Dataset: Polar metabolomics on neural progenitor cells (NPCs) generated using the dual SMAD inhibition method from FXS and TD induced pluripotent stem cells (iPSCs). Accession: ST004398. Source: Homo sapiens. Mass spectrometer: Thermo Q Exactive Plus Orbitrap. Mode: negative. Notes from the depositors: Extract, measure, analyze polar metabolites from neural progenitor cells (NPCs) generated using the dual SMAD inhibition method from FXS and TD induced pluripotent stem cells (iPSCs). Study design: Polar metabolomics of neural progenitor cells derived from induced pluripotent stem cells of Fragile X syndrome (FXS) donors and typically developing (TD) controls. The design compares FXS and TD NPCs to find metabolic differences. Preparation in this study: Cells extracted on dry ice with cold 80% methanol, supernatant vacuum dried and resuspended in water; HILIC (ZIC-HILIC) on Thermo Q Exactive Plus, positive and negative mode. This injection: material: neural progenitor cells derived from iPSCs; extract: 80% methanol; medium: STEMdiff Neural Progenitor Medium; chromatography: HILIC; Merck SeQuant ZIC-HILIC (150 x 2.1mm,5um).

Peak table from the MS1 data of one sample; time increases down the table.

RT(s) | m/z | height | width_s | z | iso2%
324 | 224.068 | 1.4e5 | 3 | - | -
324 | 265.121 | 1.4e5 | 10 | - | -
324 | 268.132 | 1.3e5 | 3 | - | -
324 | 205.109 | 1.2e5 | 6 | - | -
324 | 305.127 | 1.2e5 | 19 | - | -
324 | 225.078 | 1.2e5 | 4 | - | -
325 | 419.042 | 3.8e5 | 7 | - | -
326 | 266.089 | 5.6e5 | 14 | 1 | -
327 | 199.170 | 2.9e5 | 155 | - | -
327 | 434.171 | 6.4e5 | 11 | 1 | -
328 | 212.075 | 2.0e5 | 24 | - | -
330 | 100.998 | 3.4e5 | 4 | - | -
330 | 131.043 | 2.5e5 | 7 | - | -
330 | 241.091 | 1.9e5 | 7 | - | -
330 | 456.185 | 1.1e6 | 13 | 1 | 8
330 | 237.049 | 3.7e5 | 7 | - | -
331 | 237.125 | 7.9e5 | 10 | - | -
331 | 237.132 | 6.0e5 | 7 | - | -
331 | 224.094 | 3.0e5 | 10 | - | -
331 | 267.073 | 3.0e5 | 18 | - | -
331 | 237.137 | 2.6e5 | 10 | - | -
331 | 143.070 | 2.2e5 | 10 | - | -
331 | 226.110 | 2.1e5 | 6 | - | -
331 | 275.047 | 2.1e5 | 6 | - | -
331 | 171.102 | 1.8e5 | 24 | - | -
331 | 157.086 | 1.7e5 | 7 | - | -
332 | 260.077 | 1.7e5 | 15 | - | -
333 | 299.092 | 6.3e5 | 15 | - | -
333 | 236.971 | 5.9e5 | 15 | - | -
333 | 191.019 | 2.3e5 | 8 | - | -
333 | 253.121 | 1.8e5 | 6 | - | -
333 | 237.111 | 7.7e5 | 15 | - | -
333 | 235.327 | 5.6e5 | 6 | - | -
333 | 238.875 | 5.4e5 | 6 | - | -
334 | 253.086 | 7.5e5 | 10 | - | -
334 | 79.953 | 5.2e5 | 8 | - | -
334 | 240.098 | 4.5e5 | 14 | - | -
334 | 473.174 | 4.0e5 | 10 | - | -
334 | 236.079 | 3.5e5 | 12 | - | -
334 | 249.089 | 2.0e5 | 10 | - | -
334 | 277.071 | 1.7e5 | 8 | - | -
336 | 93.970 | 3.0e5 | 8 | - | -
336 | 713.291 | 1.7e5 | 6 | - | -
336 | 240.084 | 2.2e5 | 10 | - | -
337 | 251.070 | 6.3e5 | 7 | - | -
337 | 228.088 | 5.8e5 | 3 | - | -
337 | 193.065 | 4.9e5 | 14 | - | -
337 | 243.099 | 4.6e5 | 3 | - | -
337 | 255.100 | 4.3e5 | 11 | - | -
337 | 269.081 | 3.9e5 | 10 | - | -
337 | 158.054 | 2.8e5 | 8 | - | -
337 | 275.047 | 1.8e5 | 10 | - | -
337 | 362.150 | 1.6e5 | 6 | - | -
337 | 391.140 | 1.4e5 | 7 | - | -
338 | 117.019 | 9.4e5 | 15 | - | -
338 | 235.325 | 5.1e5 | 13 | - | -
338 | 238.877 | 5.0e5 | 13 | - | -
338 | 266.116 | 2.4e5 | 9 | - | -
338 | 94.037 | 1.8e5 | 68 | - | -
338 | 102.055 | 1.8e5 | 6 | - | -
340 | 237.132 | 2.7e5 | 4 | - | -
340 | 277.071 | 1.7e5 | 27 | - | -
340 | 237.068 | 4.2e5 | 10 | - | -
340 | 448.179 | 2.7e5 | 44 | - | -
341 | 80.964 | 5.9e5 | 15 | - | -
341 | 170.046 | 5.7e5 | 8 | - | -
341 | 267.100 | 3.8e5 | 14 | - | -
341 | 182.963 | 2.3e5 | 38 | - | -
341 | 164.071 | 1.8e5 | 7 | - | -
341 | 378.145 | 1.5e5 | 7 | - | -
343 | 119.035 | 2.8e5 | 13 | - | -
343 | 124.014 | 2.3e5 | 6 | - | -
343 | 188.082 | 1.7e5 | 10 | - | -
343 | 176.065 | 1.4e5 | 10 | - | -
343 | 225.089 | 8.6e5 | 6 | - | -
343 | 227.104 | 2.6e5 | 4 | - | -
344 | 73.015 | 2.2e5 | 40 | - | -
344 | 185.111 | 1.3e5 | 8 | - | -
345 | 148.043 | 8.1e5 | 13 | - | -
345 | 103.039 | 1.5e5 | 27 | - | -
345 | 143.070 | 1.4e5 | 17 | - | -
346 | 335.068 | 2.3e5 | 14 | - | -
346 | 411.108 | 1.2e5 | 13 | - | -
347 | 203.082 | 8.0e5 | 16 | - | -
347 | 427.103 | 4.8e5 | 16 | 1 | -
347 | 91.021 | 2.4e5 | 40 | - | -
347 | 103.998 | 1.7e5 | 40 | - | -
347 | 237.050 | 1.6e5 | 4 | - | -
347 | 429.118 | 8.5e5 | 10 | 1 | -
347 | 513.146 | 4.0e5 | 14 | 1 | -
347 | 425.171 | 4.0e5 | 7 | 1 | 14
347 | 499.167 | 3.6e5 | 35 | 1 | -
348 | 242.104 | 2.8e5 | 5 | - | -
348 | 757.253 | 1.6e5 | 11 | - | -
348 | 142.061 | 1.6e5 | 7 | - | -
348 | 175.098 | 1.5e5 | 7 | - | -
348 | 139.069 | 1.3e5 | 6 | - | -
348 | 228.089 | 5.3e5 | 6 | - | -
348 | 419.042 | 5.3e5 | 10 | 1 | -
348 | 418.046 | 1.3e5 | 11 | - | -
350 | 498.176 | 9.4e5 | 21 | - | -
350 | 189.088 | 1.4e5 | 6 | - | -
350 | 255.100 | 2.9e5 | 5 | - | -
350 | 278.116 | 1.4e5 | 6 | - | -
350 | 296.127 | 1.3e5 | 6 | - | -
351 | 117.019 | 7.5e5 | 6 | - | -
351 | 144.029 | 5.1e5 | 13 | - | -
351 | 126.018 | 4.8e5 | 24 | - | -
351 | 187.072 | 3.9e5 | 33 | - | -
351 | 437.053 | 1.9e5 | 13 | 1 | -
351 | 167.045 | 1.7e5 | 6 | - | -
351 | 242.068 | 1.7e5 | 6 | - | -
351 | 384.144 | 3.4e5 | 11 | 1 | -
352 | 104.034 | 2.4e5 | 14 | - | -
352 | 176.001 | 2.4e5 | 13 | - | -
352 | 192.033 | 1.4e5 | 7 | - | -
352 | 157.086 | 1.4e5 | 33 | - | -
352 | 185.111 | 1.3e5 | 30 | - | -
352 | 164.071 | 1.2e5 | 9 | - | -
353 | 441.166 | 3.3e5 | 13 | 1 | -
353 | 519.155 | 2.5e5 | 14 | 1 | -
355 | 117.019 | 3.7e5 | 6 | - | -
357 | 338.073 | 3.0e5 | 12 | 1 | -
357 | 168.027 | 2.0e5 | 11 | - | -
357 | 249.149 | 1.3e5 | 101 | - | -
357 | 406.127 | 4.4e5 | 10 | 1 | -
357 | 299.066 | 3.7e5 | 30 | - | -
358 | 124.990 | 1.0e6 | 13 | - | -
358 | 214.109 | 1.2e5 | 6 | - | -
360 | 203.067 | 4.2e5 | 17 | - | -
360 | 320.011 | 2.7e5 | 13 | 1 | -
361 | 489.034 | 4.7e5 | 28 | - | -
361 | 135.970 | 1.7e5 | 38 | - | -
361 | 458.182 | 1.3e5 | 27 | 1 | -
362 | 242.078 | 9.7e5 | 13 | 1 | -
362 | 84.044 | 3.9e5 | 21 | - | -
362 | 85.003 | 1.6e5 | 13 | - | -
362 | 264.060 | 1.3e5 | 13 | - | -
364 | 215.104 | 1.5e5 | 9 | - | -
364 | 125.054 | 1.3e5 | 6 | - | -
365 | 117.019 | 7.1e5 | 9 | - | -
365 | 177.041 | 6.1e5 | 50 | - | -
365 | 155.035 | 6.1e5 | 31 | - | -
365 | 143.035 | 4.7e5 | 37 | - | -
365 | 122.071 | 4.3e5 | 53 | - | -
365 | 212.057 | 3.6e5 | 26 | - | -
365 | 189.041 | 3.4e5 | 50 | - | -
365 | 115.029 | 3.4e5 | 19 | - | -
365 | 197.082 | 2.9e5 | 40 | - | -
365 | 108.032 | 2.7e5 | 47 | - | -
365 | 214.109 | 2.6e5 | 7 | - | -
365 | 215.057 | 2.1e5 | 20 | - | -
365 | 122.054 | 2.0e5 | 34 | - | -
365 | 131.060 | 1.9e5 | 36 | - | -
365 | 176.065 | 1.9e5 | 9 | - | -
365 | 194.056 | 1.9e5 | 14 | - | -
365 | 100.998 | 1.8e5 | 14 | - | -
365 | 188.082 | 1.8e5 | 41 | - | -
365 | 141.020 | 1.8e5 | 13 | - | -
365 | 167.045 | 1.8e5 | 6 | - | -
365 | 129.029 | 1.8e5 | 14 | - | -
365 | 192.088 | 1.7e5 | 6 | - | -
365 | 166.025 | 1.6e5 | 13 | - | -
365 | 178.081 | 1.6e5 | 20 | - | -
365 | 160.087 | 1.6e5 | 11 | - | -
365 | 204.052 | 1.5e5 | 14 | - | -
365 | 129.045 | 1.5e5 | 7 | - | -
365 | 181.072 | 1.5e5 | 21 | - | -
365 | 110.071 | 1.5e5 | 9 | - | -
365 | 163.025 | 1.5e5 | 14 | - | -
365 | 192.052 | 1.4e5 | 14 | - | -
365 | 154.025 | 1.3e5 | 14 | - | -
365 | 96.019 | 1.3e5 | 10 | - | -
365 | 145.014 | 1.2e5 | 6 | - | -
366 | 225.089 | 8.6e5 | 18 | - | -
366 | 255.100 | 4.4e5 | 28 | - | -
366 | 239.105 | 4.3e5 | 46 | - | -
366 | 226.073 | 4.3e5 | 18 | - | -
366 | 224.094 | 3.5e5 | 21 | - | -
366 | 251.105 | 3.0e5 | 18 | - | -
366 | 257.116 | 2.8e5 | 40 | - | -
366 | 227.068 | 2.4e5 | 17 | - | -
366 | 264.100 | 2.4e5 | 26 | - | -
366 | 258.100 | 2.2e5 | 17 | - | -
366 | 282.111 | 2.1e5 | 27 | - | -
366 | 226.084 | 1.8e5 | 39 | - | -
366 | 254.105 | 1.7e5 | 25 | - | -
366 | 256.095 | 1.7e5 | 17 | - | -
366 | 283.095 | 1.5e5 | 11 | - | -
366 | 365.038 | 1.5e5 | 33 | - | -
366 | 238.073 | 1.4e5 | 27 | - | -
366 | 250.085 | 1.3e5 | 16 | - | -
367 | 243.100 | 6.0e5 | 18 | - | -
367 | 229.084 | 5.6e5 | 17 | - | -
367 | 230.104 | 5.2e5 | 17 | - | -
367 | 172.051 | 4.5e5 | 47 | - | -
367 | 242.104 | 4.5e5 | 17 | - | -
367 | 170.046 | 4.1e5 | 34 | - | -
367 | 227.105 | 3.5e5 | 19 | - | -
367 | 174.041 | 3.4e5 | 10 | - | -
